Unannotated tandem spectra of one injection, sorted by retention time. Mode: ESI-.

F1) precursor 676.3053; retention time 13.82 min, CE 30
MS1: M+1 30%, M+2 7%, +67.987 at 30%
(112.9854,100)

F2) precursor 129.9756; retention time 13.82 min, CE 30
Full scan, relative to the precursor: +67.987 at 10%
(61.9877,100)

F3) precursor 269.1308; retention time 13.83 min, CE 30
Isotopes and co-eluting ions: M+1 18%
(62.9634,100)
(269.1314,85)

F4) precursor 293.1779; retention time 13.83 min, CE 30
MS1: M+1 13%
(89.0241,2)
(96.9595,18)
(97.9547,1)
(112.9854,5)
(157.0130,1)
(184.0114,1)
(192.1157,2)
(193.1593,18)
(220.1479,1)
(221.1551,6)
(236.1066,7)
(249.1867,5)
(293.1789,100)

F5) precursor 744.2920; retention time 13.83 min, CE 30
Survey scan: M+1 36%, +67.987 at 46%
(112.9857,100)
(180.9734,5)
(255.2338,4)
(277.2167,6)

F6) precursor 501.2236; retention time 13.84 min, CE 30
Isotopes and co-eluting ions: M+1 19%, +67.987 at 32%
(78.9584,13)
(152.9958,100)
(171.0066,7)

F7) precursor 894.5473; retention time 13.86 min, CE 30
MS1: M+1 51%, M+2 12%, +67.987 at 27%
(92.1110,6)
(112.9857,100)
(279.2318,5)

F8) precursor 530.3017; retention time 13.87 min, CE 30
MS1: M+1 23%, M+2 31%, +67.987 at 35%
(224.0688,9)
(255.2332,100)
(256.2361,7)
(480.3106,12)

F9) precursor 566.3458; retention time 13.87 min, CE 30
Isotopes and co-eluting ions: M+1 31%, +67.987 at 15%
(279.2318,4)
(280.2363,8)
(281.2476,100)
(282.2524,10)

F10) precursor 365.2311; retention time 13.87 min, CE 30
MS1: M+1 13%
(58.9639,4)
(59.0881,3)
(68.8844,4)
(98.9716,8)
(100.9672,5)
(151.1610,4)
(162.8647,4)
(187.8516,4)
(296.6924,4)
(297.2429,100)
(297.2731,6)
(298.2445,5)

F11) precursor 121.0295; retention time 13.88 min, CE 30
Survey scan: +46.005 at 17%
(92.1036,11)
(94.0296,17)
(121.0292,100)

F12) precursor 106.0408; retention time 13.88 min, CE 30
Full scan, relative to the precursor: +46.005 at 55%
(58.1311,14)
(65.0138,29)
(65.6202,15)
(67.2953,16)
(79.8048,15)
(106.0410,100)

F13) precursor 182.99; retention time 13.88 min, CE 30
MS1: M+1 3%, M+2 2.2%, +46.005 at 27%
(68.9951,27)
(112.9854,100)

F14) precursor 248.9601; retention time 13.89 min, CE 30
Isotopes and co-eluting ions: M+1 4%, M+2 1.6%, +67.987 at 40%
(112.9858,100)

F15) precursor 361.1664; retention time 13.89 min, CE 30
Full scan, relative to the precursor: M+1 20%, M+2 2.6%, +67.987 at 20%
(96.9595,5)
(293.1786,100)
(294.1812,9)

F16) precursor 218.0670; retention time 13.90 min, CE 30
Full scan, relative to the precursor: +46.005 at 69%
(61.9020,41)
(66.9837,37)
(117.0196,87)
(154.9469,64)
(172.9581,100)

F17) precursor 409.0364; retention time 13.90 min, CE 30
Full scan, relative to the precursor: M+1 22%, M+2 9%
(96.9758,23)
(98.9716,100)
(124.9709,5)
(152.9843,6)
(169.0270,19)
(181.0076,6)
(189.0328,10)
(323.0183,90)
(324.0203,9)
(343.0253,13)

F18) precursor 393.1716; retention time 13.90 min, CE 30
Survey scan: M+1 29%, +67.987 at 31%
(325.1839,100)
(326.1866,9)

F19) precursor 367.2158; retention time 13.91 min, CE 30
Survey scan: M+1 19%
(96.9595,7)
(298.2466,3)
(358.2189,2)
(367.2169,100)

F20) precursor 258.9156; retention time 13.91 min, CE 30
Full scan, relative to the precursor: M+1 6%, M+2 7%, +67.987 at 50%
(96.9693,5)
(102.9487,46)
(146.9389,100)

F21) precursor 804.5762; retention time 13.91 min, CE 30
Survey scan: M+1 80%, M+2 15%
(203.1659,4)
(255.2334,55)
(279.2333,23)
(280.2352,23)
(281.2487,100)
(282.2521,5)
(690.5710,4)

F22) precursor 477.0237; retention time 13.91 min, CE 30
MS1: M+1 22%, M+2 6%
(68.9951,37)
(112.9857,100)
(279.2348,5)

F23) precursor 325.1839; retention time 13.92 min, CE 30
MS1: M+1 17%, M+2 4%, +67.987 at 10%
(183.0119,2)
(325.1844,100)

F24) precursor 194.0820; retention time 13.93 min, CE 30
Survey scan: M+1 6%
(57.0169,1)
(58.9606,2)
(70.0534,2)
(92.1037,4)
(92.9283,3)
(102.8646,1)
(130.9926,46)
(181.1762,2)
(194.0818,100)

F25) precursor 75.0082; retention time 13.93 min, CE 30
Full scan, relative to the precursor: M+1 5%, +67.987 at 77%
(59.6723,2)
(72.9926,3)
(75.0080,100)

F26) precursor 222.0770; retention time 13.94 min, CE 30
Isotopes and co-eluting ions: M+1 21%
(51.9261,5)
(52.0305,4)
(52.0415,4)
(87.0085,8)
(90.0461,4)
(222.0767,100)

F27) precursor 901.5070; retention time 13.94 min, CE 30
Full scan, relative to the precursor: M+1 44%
(78.9584,14)
(112.9853,39)
(152.9954,17)
(207.8120,7)
(220.8433,8)
(223.0009,10)
(241.0111,62)
(255.2334,85)
(257.1472,8)
(279.2319,100)
(375.1908,7)
(391.2270,14)
(410.2138,7)
(553.2792,12)
(833.5247,48)
(834.5259,9)

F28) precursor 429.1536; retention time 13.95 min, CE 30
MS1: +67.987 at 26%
(293.1783,100)

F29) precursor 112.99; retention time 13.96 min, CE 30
(68.9950,100)
(84.9899,4)

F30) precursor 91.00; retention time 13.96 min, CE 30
(63.3452,100)
(66.1360,86)
(89.1261,85)

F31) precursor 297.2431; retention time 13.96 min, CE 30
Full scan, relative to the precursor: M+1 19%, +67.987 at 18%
(50.0079,2)
(60.9120,2)
(92.9274,3)
(112.9857,3)
(183.1394,12)
(185.1174,3)
(279.2321,9)
(282.9077,2)
(297.2433,100)

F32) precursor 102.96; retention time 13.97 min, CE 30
(50.9286,26)
(59.0132,100)
(74.9614,26)

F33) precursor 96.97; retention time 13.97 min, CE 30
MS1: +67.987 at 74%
(78.9585,100)
(96.9694,19)

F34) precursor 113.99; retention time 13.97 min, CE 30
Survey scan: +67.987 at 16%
(68.9950,100)
(84.9903,6)

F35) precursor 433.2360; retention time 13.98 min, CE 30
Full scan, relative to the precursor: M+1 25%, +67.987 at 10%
(78.9585,17)
(152.9960,100)
(171.0064,4)

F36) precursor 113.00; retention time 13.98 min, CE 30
(68.9951,100)
(84.9903,5)

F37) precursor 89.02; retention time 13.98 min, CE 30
(52.6299,2)
(54.6822,2)
(59.0130,10)
(65.1339,2)
(76.6630,2)
(89.0240,100)

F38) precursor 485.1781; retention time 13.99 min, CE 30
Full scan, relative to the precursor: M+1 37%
(152.9962,15)
(189.9445,10)
(196.2124,11)
(238.0209,10)
(255.2338,49)
(256.2366,100)
(294.0349,8)
(325.1849,9)
(388.9284,10)
(398.1489,10)
(419.1661,20)
(474.9941,12)

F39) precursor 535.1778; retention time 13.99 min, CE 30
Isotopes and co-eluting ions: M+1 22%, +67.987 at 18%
(50.0385,21)
(92.1103,27)
(98.9716,100)
(114.8466,23)
(198.1912,23)
(200.1617,23)
(305.8166,22)
(325.1988,25)
(469.1649,52)

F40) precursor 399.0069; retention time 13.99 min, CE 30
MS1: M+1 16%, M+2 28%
(65.4772,72)
(106.6616,76)
(148.9196,82)
(180.6437,87)
(237.4571,82)
(311.2346,100)

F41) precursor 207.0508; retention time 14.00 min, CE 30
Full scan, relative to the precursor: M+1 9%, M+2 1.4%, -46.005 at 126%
(59.0130,19)
(73.0289,37)
(83.0132,3)
(85.0288,5)
(89.0242,3)
(101.0240,12)
(131.0351,10)
(133.0507,3)
(161.0453,100)

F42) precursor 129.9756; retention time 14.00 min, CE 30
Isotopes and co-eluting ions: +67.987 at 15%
(61.9876,100)

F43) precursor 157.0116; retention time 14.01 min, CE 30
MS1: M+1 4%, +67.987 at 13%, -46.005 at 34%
(89.0240,100)
(92.1036,4)

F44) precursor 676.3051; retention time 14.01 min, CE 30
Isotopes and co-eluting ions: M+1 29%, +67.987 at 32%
(112.9857,100)

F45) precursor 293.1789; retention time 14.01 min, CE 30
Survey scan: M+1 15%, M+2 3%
(96.9596,20)
(112.9857,1)
(193.1591,2)
(221.1544,1)
(249.1860,1)
(293.1786,100)

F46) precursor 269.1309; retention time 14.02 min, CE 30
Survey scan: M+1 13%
(62.9634,100)
(269.1315,89)

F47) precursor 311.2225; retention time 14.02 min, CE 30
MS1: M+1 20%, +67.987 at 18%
(59.0131,100)
(146.9612,5)
(174.9561,31)
(243.1964,6)
(249.2233,6)
(251.2016,9)
(293.2116,7)
(311.2213,17)

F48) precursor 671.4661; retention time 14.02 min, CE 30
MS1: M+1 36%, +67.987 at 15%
(78.9585,11)
(152.9959,46)
(255.2336,100)
(256.2384,6)
(279.2306,38)
(301.9674,5)
(372.3263,6)
(466.8869,5)
(563.8792,6)

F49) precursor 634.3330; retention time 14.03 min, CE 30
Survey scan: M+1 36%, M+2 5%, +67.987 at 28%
(112.9857,100)

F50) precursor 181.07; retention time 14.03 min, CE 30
(59.0131,4)
(68.9950,3)
(71.0132,5)
(86.9858,6)
(89.0239,4)
(101.0240,5)
(112.9854,100)
(181.0721,14)

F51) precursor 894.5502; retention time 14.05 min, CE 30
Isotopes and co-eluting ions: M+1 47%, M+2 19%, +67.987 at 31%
(112.9857,100)
(279.2339,4)

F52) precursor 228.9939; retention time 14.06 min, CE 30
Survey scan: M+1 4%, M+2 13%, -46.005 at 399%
(68.9951,7)
(112.9854,100)
(182.9889,37)

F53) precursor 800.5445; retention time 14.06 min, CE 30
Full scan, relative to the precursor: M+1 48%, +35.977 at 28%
(253.2170,4)
(255.2335,57)
(277.2173,100)
(278.2209,7)
(279.2335,16)
(340.3952,3)

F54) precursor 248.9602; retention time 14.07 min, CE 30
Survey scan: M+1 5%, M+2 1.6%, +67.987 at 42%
(112.9854,100)

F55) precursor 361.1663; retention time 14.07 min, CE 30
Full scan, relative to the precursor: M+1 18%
(96.9598,3)
(293.1786,100)
(293.2097,5)
(294.1810,4)

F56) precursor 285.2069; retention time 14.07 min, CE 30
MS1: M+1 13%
(52.0746,23)
(59.0130,31)
(65.0919,23)
(146.1035,30)
(285.2076,100)

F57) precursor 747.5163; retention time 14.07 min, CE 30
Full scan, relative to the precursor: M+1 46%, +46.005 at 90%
(112.9852,7)
(119.8401,4)
(120.0955,4)
(204.0087,4)
(255.2331,100)
(281.2485,34)
(356.1687,5)

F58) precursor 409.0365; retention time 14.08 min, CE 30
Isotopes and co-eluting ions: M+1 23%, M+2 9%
(96.9759,22)
(98.9717,100)
(124.9709,5)
(152.9845,6)
(169.0268,23)
(181.0080,7)
(189.0329,10)
(323.0180,83)
(324.0211,9)
(343.0253,11)

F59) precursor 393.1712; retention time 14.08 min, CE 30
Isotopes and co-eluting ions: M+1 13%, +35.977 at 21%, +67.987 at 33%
(325.1840,100)
(326.1866,10)

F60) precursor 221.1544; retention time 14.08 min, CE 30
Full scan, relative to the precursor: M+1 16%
(221.1550,100)

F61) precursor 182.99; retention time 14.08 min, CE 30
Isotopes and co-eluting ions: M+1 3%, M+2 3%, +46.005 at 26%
(68.9951,28)
(112.9854,100)
(113.9889,3)

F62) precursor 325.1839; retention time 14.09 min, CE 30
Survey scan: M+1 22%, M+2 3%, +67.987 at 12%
(183.0118,1)
(184.0196,1)
(325.1844,100)

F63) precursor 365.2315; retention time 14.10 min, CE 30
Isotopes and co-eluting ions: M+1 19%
(55.9662,7)
(128.1378,7)
(193.0868,8)
(297.2427,100)
(350.6563,9)

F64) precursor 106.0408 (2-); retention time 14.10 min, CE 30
(51.8342,12)
(57.8899,13)
(65.0137,23)
(73.2686,13)
(76.9618,13)
(101.8686,15)
(106.0409,100)
(142.6200,13)
(145.7830,13)
(182.2787,13)

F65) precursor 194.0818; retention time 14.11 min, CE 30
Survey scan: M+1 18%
(65.0637,2)
(78.9585,3)
(128.8979,2)
(130.9925,65)
(194.0815,100)

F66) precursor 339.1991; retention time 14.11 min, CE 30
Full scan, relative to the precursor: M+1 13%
(59.0129,2)
(92.8705,2)
(195.1647,2)
(263.2716,2)
(271.2289,8)
(293.2160,3)
(339.2006,100)

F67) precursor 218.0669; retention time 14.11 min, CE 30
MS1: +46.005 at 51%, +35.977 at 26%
(71.0131,36)
(87.0081,39)
(117.0191,99)
(139.0536,25)
(172.9578,100)
(199.1132,29)
(209.8667,28)

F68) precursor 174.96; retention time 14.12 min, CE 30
(118.9663,10)
(146.9611,100)

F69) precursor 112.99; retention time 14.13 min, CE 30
(68.9951,100)
(84.9904,6)

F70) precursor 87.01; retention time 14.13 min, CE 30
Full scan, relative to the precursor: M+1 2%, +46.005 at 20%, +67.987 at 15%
(59.0132,9)
(65.9066,7)
(87.0082,100)

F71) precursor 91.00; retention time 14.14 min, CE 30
(56.3358,74)
(59.2695,84)
(74.4253,100)

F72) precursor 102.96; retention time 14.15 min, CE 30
(59.0130,57)
(74.0237,45)
(74.9611,100)
(76.0263,39)

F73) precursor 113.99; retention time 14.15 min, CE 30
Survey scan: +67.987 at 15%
(68.9951,100)
(84.9903,5)

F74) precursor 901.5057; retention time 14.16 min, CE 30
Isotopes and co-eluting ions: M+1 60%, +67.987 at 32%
(78.9585,8)
(112.9858,29)
(152.9958,35)
(167.0946,4)
(223.0014,19)
(241.0119,68)
(255.2339,100)
(256.2352,7)
(259.0211,6)
(279.2319,98)
(280.2346,5)
(297.0386,5)
(391.2250,30)
(496.8371,5)
(553.2743,23)
(594.8080,5)
(833.5187,62)
(834.5196,7)

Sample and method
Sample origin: Zea mays
Mass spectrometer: Thermo Q Exactive Orbitrap
Run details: treatment: control temperature (normal day / normal night); material: Maize kernel; method: negative mode; time: 16 days after pollination; chromatography: Reversed phase; ACE Excel 2 C18-PFP (100 x 2.1mm, 2um)
Study: 2014 Biotron Experiment Metabolites
